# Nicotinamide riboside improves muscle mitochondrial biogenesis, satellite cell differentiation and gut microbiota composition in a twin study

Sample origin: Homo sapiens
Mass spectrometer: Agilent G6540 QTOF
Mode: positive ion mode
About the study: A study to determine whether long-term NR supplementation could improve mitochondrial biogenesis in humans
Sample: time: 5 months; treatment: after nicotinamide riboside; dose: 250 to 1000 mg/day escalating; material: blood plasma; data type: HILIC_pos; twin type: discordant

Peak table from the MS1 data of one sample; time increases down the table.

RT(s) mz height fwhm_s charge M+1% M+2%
702 385.352 6.7e2 4 - - -
702 924.020 6.4e2 4 - - -
702 133.076 5.5e2 16 - - -
702 410.350 5.3e2 12 - - -
703 235.133 5.2e2 11 - - -
703 572.454 4.5e2 8 - - -
703 167.154 3.9e2 8 - - -
703 114.065 5.0e2 6 - - -
703 185.164 4.5e2 4 - - -
703 268.138 4.0e2 10 - - -
704 214.180 1.1e3 10 - - -
704 240.195 5.0e2 3 - - -
704 211.174 4.5e2 4 - - -
704 305.266 4.0e2 7 - - -
705 676.680 6.6e2 6 - - -
705 144.136 6.4e2 6 - - -
705 92.933 5.7e2 7 - - -
705 200.201 4.0e2 7 - - -
705 392.291 4.0e2 12 - - -
705 178.160 9.8e2 7 - - -
705 394.164 7.5e2 13 - - -
705 295.228 4.2e2 5 - - -
706 340.354 1.3e3 8 1 32 -
706 372.274 8.1e2 9 - - -
706 394.166 7.9e2 16 - - -
706 251.186 7.7e2 26 - - -
706 230.176 5.7e2 16 - - -
706 227.209 4.5e2 4 - - -
706 306.280 4.3e2 9 - - -
706 193.144 1.2e3 4 - - -
706 513.419 1.0e3 48 - - -
706 155.118 6.2e2 3 - - -
706 211.142 5.7e2 10 - - -
706 341.132 5.2e2 7 - - -
706 323.288 4.0e2 4 - - -
707 262.252 8.3e2 9 - - -
707 659.511 5.4e2 35 - - -
707 272.226 4.4e2 11 - - -
707 133.104 4.3e2 13 - - -
708 257.223 9.7e2 24 - - -
708 300.204 7.0e2 7 - - -
708 364.305 5.6e2 5 - - -
708 294.209 5.5e2 4 - - -
708 266.222 9.3e2 22 - - -
708 213.197 7.2e2 12 - - -
708 153.102 5.7e2 9 - - -
708 470.389 4.9e2 5 - - -
708 288.255 4.5e2 10 - - -
708 283.179 4.3e2 6 - - -
708 223.181 4.0e2 4 - - -
709 711.206 6.2e2 5 - - -
709 498.403 5.1e2 21 - - -
709 542.427 4.7e2 9 - - -
709 396.361 4.5e2 4 - - -
709 123.055 4.4e2 5 - - -
709 213.146 6.9e2 6 - - -
709 601.470 6.1e2 51 - - -
709 164.143 6.1e2 29 - - -
709 126.110 4.8e2 6 - - -
709 283.174 4.4e2 4 - - -
710 708.510 4.2e2 32 - - -
710 211.087 4.1e2 4 - - -
710 196.152 3.9e2 6 - - -
711 325.204 6.7e2 5 - - -
711 323.285 5.0e2 3 - - -
711 216.197 4.8e2 7 - - -
711 356.077 4.2e2 23 - - -
711 167.117 4.1e2 27 - - -
711 161.071 3.9e2 12 - - -
711 422.347 5.5e2 20 - - -
711 197.128 5.3e2 9 - - -
711 466.368 4.3e2 15 - - -
712 277.199 7.5e2 9 - - -
712 396.354 5.6e2 18 - - -
712 645.497 5.6e2 9 - - -
712 283.282 5.2e2 10 - - -
712 216.162 5.1e2 4 - - -
712 520.340 4.0e2 16 - - -
712 408.332 6.6e2 2 - - -
712 128.106 5.8e2 17 - - -
712 198.158 4.8e2 7 - - -
712 121.088 4.5e2 25 - - -
712 208.170 4.2e2 7 - - -
713 391.338 7.7e2 9 - - -
713 153.138 5.7e2 12 - - -
713 225.194 5.4e2 3 - - -
713 454.379 5.2e2 7 - - -
713 141.101 3.9e2 23 - - -
714 508.544 4.3e2 15 - - -
714 243.133 6.3e2 4 - - -
714 367.375 4.4e2 12 - - -
714 419.314 4.3e2 19 - - -
714 131.081 3.8e2 9 - - -
715 364.307 5.4e2 4 - - -
715 440.383 5.2e2 6 - - -
715 354.334 5.2e2 16 - - -
716 322.284 1.1e3 23 - - -
716 289.293 7.0e2 31 - - -
716 209.199 4.4e2 4 - - -
716 349.298 3.8e2 7 - - -
716 193.142 9.4e2 7 - - -
716 300.201 8.0e2 7 - - -
716 333.297 7.8e2 6 - - -
716 211.146 5.9e2 7 - - -
716 268.229 4.1e2 8 - - -
717 703.538 4.9e2 19 - - -
717 149.023 4.9e2 32 - - -
717 760.575 4.2e2 7 - - -
717 198.185 4.0e2 9 - - -
717 226.180 1.9e3 36 - - -
717 242.222 1.1e3 32 - - -
717 279.160 6.6e2 14 - - -
717 383.397 4.6e2 6 - - -
717 123.055 4.4e2 20 - - -
717 498.402 4.2e2 6 - - -
718 239.149 1.1e3 24 - - -
718 344.227 5.0e2 27 - - -
718 171.102 3.8e2 17 - - -
719 139.050 1.2e3 3 - - -
719 114.065 1.0e3 4 - - -
719 172.097 6.3e2 7 - - -
719 138.100 6.2e2 9 - - -
719 429.338 6.1e2 37 - - -
719 452.355 5.7e2 5 - - -
719 230.177 5.0e2 6 - - -
719 294.206 4.8e2 7 - - -
719 208.132 4.4e2 4 - - -
719 150.077 4.3e2 6 - - -
719 563.464 3.9e2 6 - - -
719 410.349 3.8e2 7 - - -
719 111.055 7.0e2 12 - - -
719 522.359 5.4e2 4 - - -
719 183.103 4.9e2 5 - - -
719 528.430 4.8e2 4 - - -
720 209.163 7.6e2 48 - - -
720 572.454 4.0e2 11 - - -
720 359.093 3.8e2 6 - - -
720 251.183 5.2e2 6 - - -
720 680.511 4.6e2 5 - - -
720 163.131 4.5e2 4 - - -
720 125.070 4.4e2 10 - - -
720 318.026 4.2e2 20 - - -
721 256.263 7.8e2 12 - - -
721 379.303 4.5e2 6 - - -
721 185.126 4.2e2 4 - - -
721 227.210 4.2e2 8 - - -
722 290.286 7.3e2 15 - - -
722 240.195 5.1e2 13 - - -
722 249.198 4.4e2 5 - - -
722 496.341 6.3e2 16 - - -
722 280.263 5.7e2 4 - - -
722 352.318 4.6e2 9 - - -
722 296.233 4.3e2 4 - - -
722 288.254 4.0e2 10 - - -
723 369.348 4.1e2 10 - - -
723 213.141 7.9e2 5 - - -
723 251.157 6.9e2 8 - - -
723 325.203 6.5e2 7 - - -
723 226.123 5.1e2 7 - - -
724 174.127 5.6e2 8 - - -
724 208.170 5.5e2 7 - - -
724 392.343 4.4e2 14 - - -
725 211.170 5.0e2 15 - - -
725 528.419 4.3e2 4 - - -
725 100.111 3.8e2 7 - - -
725 226.178 1.6e3 10 - - -
725 144.138 6.2e2 14 - - -
725 139.052 4.9e2 4 - - -
725 142.095 4.9e2 4 - - -
725 429.342 4.9e2 7 - - -
725 268.137 4.1e2 8 - - -
725 272.225 3.9e2 6 - - -
726 133.075 6.6e2 7 - - -
726 178.122 4.4e2 16 - - -
726 367.375 3.9e2 9 - - -
727 251.154 6.3e2 26 - - -
727 138.101 6.0e2 14 - - -
727 150.076 4.1e2 10 - - -
727 283.175 6.1e2 11 - - -
727 349.294 4.8e2 17 - - -
728 297.243 6.0e2 6 - - -
728 372.347 5.9e2 16 - - -
728 256.227 4.6e2 14 - - -
728 510.396 4.2e2 4 - - -
728 440.383 5.8e2 11 - - -
728 334.312 5.4e2 9 - - -
728 356.316 4.9e2 21 - - -
728 305.267 4.1e2 8 - - -
730 406.203 6.8e2 4 - - -
730 306.278 5.6e2 18 - - -
730 74.096 5.3e2 22 - - -
730 142.122 4.8e2 28 - - -
730 572.453 4.6e2 10 - - -
730 107.070 4.4e2 14 - - -
730 542.429 4.0e2 10 - - -
730 172.098 3.9e2 5 - - -
730 227.175 1.8e3 26 - - -
730 235.132 6.2e2 20 - - -
730 256.175 5.4e2 6 - - -
731 133.075 6.3e2 4 - - -
